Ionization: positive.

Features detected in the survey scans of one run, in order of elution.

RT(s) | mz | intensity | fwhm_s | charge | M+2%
971 | 613.539 | 1.9e1 | 5 | - | -
972 | 593.582 | 5.9e1 | 5 | - | -
972 | 652.671 | 4.6e1 | 5 | - | -
972 | 682.633 | 3.5e1 | 6 | - | -
972 | 699.642 | 2.7e1 | 6 | - | -
972 | 584.620 | 2.7e1 | 4 | - | -
972 | 273.164 | 1.6e1 | 4 | - | -
972 | 646.628 | 6.0e1 | 10 | - | -
972 | 591.557 | 5.2e1 | 9 | - | -
972 | 548.518 | 4.7e1 | 6 | - | -
972 | 645.613 | 3.9e1 | 6 | - | -
972 | 720.712 | 3.2e1 | 3 | - | -
972 | 570.596 | 3.2e1 | 9 | - | -
972 | 440.378 | 1.7e1 | 4 | - | -
972 | 245.882 | 1.6e1 | 6 | - | -
973 | 644.611 | 5.2e1 | 8 | - | -
973 | 684.633 | 3.0e1 | 4 | - | -
973 | 103.960 | 2.5e1 | 4 | - | -
973 | 480.450 | 2.4e1 | 6 | - | -
973 | 630.595 | 6.3e1 | 9 | - | -
973 | 658.624 | 4.2e1 | 5 | - | -
973 | 663.648 | 3.7e1 | 5 | - | -
973 | 533.477 | 2.3e1 | 4 | - | -
973 | 544.482 | 2.2e1 | 7 | - | -
973 | 484.496 | 1.9e1 | 4 | - | -
974 | 540.545 | 5.1e1 | 13 | - | -
974 | 603.552 | 4.1e1 | 4 | - | -
974 | 514.527 | 2.4e1 | 9 | - | -
974 | 407.332 | 2.0e1 | 3 | - | -
974 | 124.088 | 1.3e1 | 6 | - | -
974 | 601.400 | 1.2e1 | 4 | - | -
974 | 562.530 | 7.2e1 | 13 | - | -
974 | 146.980 | 5.0e1 | 9 | - | -
974 | 549.510 | 4.1e1 | 13 | - | -
974 | 522.497 | 4.1e1 | 5 | - | -
974 | 609.601 | 3.7e1 | 5 | - | -
974 | 573.506 | 3.4e1 | 11 | - | -
974 | 111.522 | 2.8e1 | 8 | - | -
974 | 698.641 | 2.7e1 | 4 | - | -
974 | 733.628 | 2.7e1 | 3 | - | -
974 | 523.500 | 2.6e1 | 8 | - | -
974 | 715.204 | 2.4e1 | 8 | - | -
974 | 732.724 | 2.1e1 | 4 | - | -
975 | 676.678 | 5.5e1 | 4 | - | -
975 | 664.669 | 5.5e1 | 10 | - | -
975 | 600.545 | 4.1e1 | 7 | - | -
975 | 702.673 | 3.9e1 | 3 | - | -
975 | 507.449 | 2.3e1 | 5 | - | -
975 | 714.684 | 2.2e1 | 4 | - | -
975 | 685.602 | 2.2e1 | 5 | - | -
975 | 424.362 | 2.1e1 | 4 | - | -
975 | 588.545 | 6.1e1 | 19 | - | -
975 | 586.525 | 4.5e1 | 13 | - | -
975 | 690.682 | 4.4e1 | 6 | - | -
975 | 443.334 | 2.5e1 | 6 | - | -
975 | 730.710 | 2.4e1 | 5 | - | -
975 | 726.677 | 2.1e1 | 7 | - | -
975 | 384.355 | 1.5e1 | 5 | - | -
975 | 505.441 | 1.4e1 | 3 | - | -
975 | 750.530 | 1.3e1 | 4 | - | -
976 | 632.612 | 7.0e1 | 13 | - | -
976 | 650.645 | 6.9e1 | 3 | 1 | -
976 | 666.672 | 5.6e1 | 9 | - | -
976 | 647.613 | 5.2e1 | 11 | - | -
976 | 182.190 | 3.9e1 | 6 | - | -
976 | 413.278 | 3.7e1 | 7 | - | -
976 | 628.190 | 3.3e1 | 3 | - | -
976 | 655.596 | 2.5e1 | 4 | - | -
976 | 429.316 | 2.2e1 | 6 | - | -
976 | 497.483 | 1.7e1 | 6 | - | -
976 | 422.375 | 1.4e1 | 6 | - | -
976 | 100.015 | 1.3e1 | 4 | - | -
976 | 633.158 | 6.8e1 | 3 | - | -
976 | 593.571 | 5.6e1 | 9 | - | -
976 | 595.600 | 4.6e1 | 4 | - | -
976 | 548.509 | 4.5e1 | 4 | - | -
976 | 563.522 | 4.5e1 | 4 | - | -
976 | 656.229 | 3.9e1 | 4 | 1 | -
976 | 542.560 | 3.7e1 | 4 | - | -
976 | 706.728 | 3.6e1 | 2 | - | -
976 | 700.667 | 3.0e1 | 4 | - | -
976 | 630.181 | 2.1e1 | 3 | - | -
976 | 555.447 | 1.8e1 | 8 | - | -
976 | 927.247 | 1.5e1 | 6 | - | -
977 | 579.562 | 5.6e1 | 15 | - | -
977 | 637.637 | 5.3e1 | 4 | - | -
977 | 633.603 | 4.8e1 | 15 | - | -
977 | 619.586 | 4.8e1 | 6 | - | -
977 | 591.568 | 4.1e1 | 10 | - | -
977 | 634.141 | 3.0e1 | 4 | - | -
977 | 555.579 | 2.6e1 | 5 | - | -
977 | 683.626 | 2.4e1 | 5 | - | -
977 | 415.309 | 1.9e1 | 5 | - | -
977 | 102.088 | 1.8e1 | 4 | - | -
977 | 618.595 | 7.1e1 | 4 | - | -
977 | 646.618 | 6.1e1 | 21 | - | -
977 | 526.538 | 5.7e1 | 5 | - | -
977 | 567.571 | 4.2e1 | 4 | - | -
977 | 704.686 | 3.5e1 | 11 | - | -
977 | 585.517 | 2.3e1 | 6 | - | -
